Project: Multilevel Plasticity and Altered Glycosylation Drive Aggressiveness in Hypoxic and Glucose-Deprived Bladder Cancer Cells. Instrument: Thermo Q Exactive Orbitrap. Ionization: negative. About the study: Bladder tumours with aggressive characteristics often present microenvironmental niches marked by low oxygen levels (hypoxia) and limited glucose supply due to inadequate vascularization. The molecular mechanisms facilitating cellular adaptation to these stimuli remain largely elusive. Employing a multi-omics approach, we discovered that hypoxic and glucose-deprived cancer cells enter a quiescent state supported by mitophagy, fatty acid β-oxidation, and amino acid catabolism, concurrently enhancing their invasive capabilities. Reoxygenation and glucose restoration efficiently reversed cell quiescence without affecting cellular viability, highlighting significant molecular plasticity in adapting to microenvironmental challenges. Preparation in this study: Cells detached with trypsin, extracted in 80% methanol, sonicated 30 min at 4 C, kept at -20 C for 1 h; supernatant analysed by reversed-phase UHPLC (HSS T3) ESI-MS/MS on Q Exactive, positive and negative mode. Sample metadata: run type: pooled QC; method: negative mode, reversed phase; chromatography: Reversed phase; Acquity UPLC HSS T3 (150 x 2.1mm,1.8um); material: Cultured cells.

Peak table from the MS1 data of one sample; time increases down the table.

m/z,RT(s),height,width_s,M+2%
225.927,322,5.2e5,127,-
289.939,322,9.6e4,202,-
186.874,322,7.3e4,16,-
193.911,322,6.8e4,18,-
232.925,323,2.0e5,354,-
298.944,323,1.5e5,7,-
243.161,325,6.6e5,8,-
120.898,325,1.1e5,183,-
214.869,325,1.1e5,107,-
211.036,325,9.1e4,7,-
183.004,325,8.4e4,47,-
159.066,325,8.0e4,56,-
211.908,325,6.8e4,21,-
218.882,325,6.7e4,24,-
536.230,326,6.7e5,8,-
629.204,326,6.6e5,9,-
159.878,326,6.4e5,397,-
601.183,326,5.1e5,9,-
714.154,326,4.3e5,9,-
528.296,326,3.5e5,7,-
913.513,326,2.9e5,5,-
556.200,326,2.8e5,8,-
572.245,326,2.8e5,7,-
145.862,326,2.7e5,199,-
275.907,326,2.5e5,303,-
536.284,326,2.5e5,8,-
620.170,326,2.5e5,8,-
730.126,326,2.3e5,8,-
202.961,326,1.6e5,104,-
682.217,326,1.4e5,8,-
698.177,326,1.4e5,8,-
729.129,326,1.3e5,7,-
154.974,326,1.3e5,7,-
248.888,326,1.3e5,24,-
331.566,326,1.2e5,8,-
151.896,326,1.2e5,295,-
184.950,326,1.1e5,100,-
296.983,326,9.5e4,9,-
372.990,326,6.3e4,18,-
182.897,327,5.3e5,318,-
598.251,327,5.2e5,9,17
141.912,327,4.9e5,291,-
265.878,327,4.5e5,13,-
138.906,327,4.3e5,279,-
129.975,327,3.8e5,354,-
195.894,327,3.8e5,282,-
125.898,327,3.5e5,295,-
940.532,327,2.9e5,7,-
604.199,327,2.8e5,9,-
574.166,327,2.4e5,9,-
174.865,327,2.2e5,13,-
130.874,327,1.9e5,12,-
238.859,327,1.6e5,10,-
568.232,327,1.6e5,8,-
267.875,327,1.6e5,14,-
569.249,327,1.5e5,8,-
189.865,327,1.4e5,391,-
92.919,327,1.4e5,14,-
680.183,327,1.3e5,7,-
168.875,327,1.3e5,30,-
628.205,327,1.2e5,5,-
199.170,327,1.2e5,20,-
124.885,327,1.1e5,97,-
619.175,327,1.1e5,5,-
240.856,327,1.1e5,14,-
137.909,327,9.7e4,373,-
589.234,327,8.9e4,5,-
134.914,327,8.5e4,183,-
121.906,327,8.3e4,46,-
315.806,327,7.8e4,138,-
178.865,327,6.2e4,13,-
161.875,328,3.8e5,397,-
124.890,328,3.6e5,373,-
198.890,328,2.7e5,341,-
405.013,328,2.2e5,6,-
340.989,328,1.4e5,8,-
591.156,328,1.4e5,7,-
338.985,328,1.2e5,6,-
134.874,328,1.1e5,129,-
178.904,328,1.1e5,323,-
713.157,328,9.7e4,5,-
127.881,328,7.6e4,18,-
299.836,328,5.7e4,14,-
186.898,330,6.9e5,312,-
270.208,330,6.2e5,8,-
223.029,330,3.2e5,8,-
230.987,330,2.8e5,9,-
373.098,330,2.8e5,16,-
327.035,330,2.7e5,6,-
292.898,330,2.5e5,13,-
162.931,330,2.1e5,315,-
329.031,330,1.7e5,6,-
241.057,330,1.2e5,5,-
226.981,330,6.7e4,7,-
157.863,330,6.5e4,20,-
166.891,331,2.1e5,256,-
357.979,331,1.9e5,8,-
161.933,331,7.9e4,155,-
324.847,334,9.5e4,50,-
308.771,334,7.3e4,34,-
314.819,335,1.2e5,40,-
322.892,335,9.0e4,66,-
185.082,335,8.0e4,36,-
253.145,336,3.1e5,8,-
179.922,336,2.3e5,264,-
214.891,336,1.2e5,21,-
245.951,336,8.4e4,20,-
150.915,336,7.6e4,69,-
323.860,336,7.0e4,41,-
199.894,336,5.4e4,22,-
197.020,338,1.5e5,9,-
152.895,338,6.1e4,21,-
255.161,339,1.3e5,13,-
324.880,339,8.4e4,36,-
308.886,339,7.4e4,64,-
235.973,339,6.2e4,15,-
176.961,340,1.7e5,20,-
295.156,340,1.6e5,5,-
161.884,340,1.3e5,276,-
357.827,340,9.7e4,64,-
267.899,340,8.9e4,17,-
186.856,340,8.3e4,69,-
146.944,340,8.1e4,110,-
147.014,340,6.6e4,7,-
94.994,342,1.4e5,8,-
174.967,342,9.2e4,12,-
518.833,342,7.3e4,62,-
311.871,342,7.0e4,13,-
263.878,342,6.4e4,17,-
284.919,342,6.1e4,11,-
187.134,343,5.8e5,8,-
354.892,343,1.8e5,263,-
328.837,343,6.5e4,11,-
370.840,343,6.2e4,12,-
187.877,344,8.1e4,8,-
180.862,344,5.9e4,8,-
336.881,346,2.2e5,162,-
308.899,346,1.3e5,122,-
456.789,346,1.1e5,65,-
174.970,346,1.1e5,7,-
154.947,346,1.0e5,391,-
214.899,346,8.3e4,9,-
403.833,346,8.2e4,63,-
171.066,346,7.7e4,220,-
321.874,346,6.7e4,44,-
464.823,346,6.6e4,36,-
174.943,347,1.5e5,9,-
290.894,347,1.5e5,225,-
215.165,347,1.5e5,12,-
214.863,347,1.2e5,7,-
187.847,347,1.2e5,7,-
337.893,347,8.1e4,58,-
438.823,347,7.8e4,48,-
176.969,347,7.8e4,190,-
189.870,347,6.9e4,24,-
353.850,347,6.5e4,12,-
251.166,348,2.4e5,8,-
277.916,348,8.9e4,101,-
174.894,348,6.0e4,7,-
175.959,350,5.4e5,389,-
273.067,350,3.0e5,9,-
289.039,350,2.9e5,11,-
418.997,350,1.4e5,8,-
403.025,350,9.9e4,5,-
225.150,350,9.1e4,5,-
252.904,350,8.2e4,50,-
318.907,350,7.3e4,58,-
176.961,351,1.7e5,16,-
186.873,351,7.2e4,60,-
123.008,351,6.4e4,15,-
195.888,351,6.0e4,21,-
214.891,354,1.0e5,11,-
159.982,354,8.2e4,214,-
279.161,354,7.4e4,7,-
299.836,354,6.6e4,20,-
279.863,354,6.5e4,28,-
344.864,354,5.5e4,12,-
155.026,355,1.5e5,433,-
329.846,355,7.5e4,62,-
241.145,356,3.0e5,13,-
226.966,356,1.2e5,314,-
174.933,356,8.0e4,17,-
159.886,357,2.4e5,119,-
309.172,357,1.6e5,7,-
215.869,357,7.1e4,62,-
129.019,357,6.5e4,8,-
371.871,357,6.3e4,45,-
313.215,359,3.2e5,7,-
176.962,359,1.9e5,20,-
469.366,359,1.8e5,7,-
201.150,359,9.3e4,17,-
227.166,359,6.7e4,9,-
180.862,359,4.6e4,12,-
75.008,360,7.9e4,168,-
160.982,360,6.0e4,11,-
185.155,360,5.0e4,9,-
257.177,361,2.1e5,8,-
199.134,361,1.6e5,11,-
454.822,361,8.9e4,112,-
334.866,361,8.0e4,62,-
